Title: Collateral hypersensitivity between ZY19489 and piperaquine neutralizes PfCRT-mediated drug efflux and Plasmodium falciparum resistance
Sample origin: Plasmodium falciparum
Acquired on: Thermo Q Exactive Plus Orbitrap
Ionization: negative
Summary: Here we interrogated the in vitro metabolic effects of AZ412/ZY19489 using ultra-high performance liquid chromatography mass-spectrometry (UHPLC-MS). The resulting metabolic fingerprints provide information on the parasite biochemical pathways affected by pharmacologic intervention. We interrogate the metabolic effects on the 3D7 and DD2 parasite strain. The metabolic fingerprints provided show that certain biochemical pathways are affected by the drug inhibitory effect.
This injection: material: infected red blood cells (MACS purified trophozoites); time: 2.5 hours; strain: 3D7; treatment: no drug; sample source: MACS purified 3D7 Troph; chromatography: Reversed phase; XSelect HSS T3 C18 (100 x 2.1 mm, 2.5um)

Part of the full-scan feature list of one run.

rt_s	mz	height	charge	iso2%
1171	303.203	1.1e5	-	-
1171	476.184	8.2e4	-	-
1171	349.214	8.1e4	-	-
1171	309.172	7.8e4	-	-
1171	393.272	7.5e4	-	-
1171	289.195	6.2e4	-	-
1171	818.595	5.8e4	-	-
1171	328.287	5.6e4	-	-
1171	356.265	5.3e4	-	-
1171	267.209	5.2e4	-	-
1172	406.244	1.2e5	-	-
1172	740.513	1.0e5	-	-
1172	381.314	6.3e4	-	-
1172	537.393	6.0e4	-	-
1173	593.528	1.2e5	-	-
1173	637.456	9.9e4	-	-
1173	543.476	9.9e4	-	-
1173	526.497	9.8e4	-	-
1173	553.460	8.7e4	-	-
1173	650.549	7.8e4	-	-
1173	362.199	7.6e4	-	-
1173	627.534	7.0e4	-	-
1173	607.508	6.9e4	-	-
1173	781.467	6.8e4	-	-
1173	682.467	6.4e4	-	-
1173	656.488	6.3e4	-	-
1173	432.332	5.4e5	1	-
1173	408.311	3.5e5	1	-
1173	501.278	2.9e5	1	-
1173	592.544	2.9e5	1	-
1173	386.329	2.6e5	-	-
1173	500.282	2.5e5	-	-
1173	647.539	2.2e5	1	-
1173	262.182	1.7e5	-	-
1173	469.403	1.5e5	-	-
1173	545.285	1.4e5	-	-
1173	544.289	1.4e5	-	-
1173	402.342	1.4e5	-	-
1173	721.551	1.3e5	1	-
1173	663.472	1.3e5	-	-
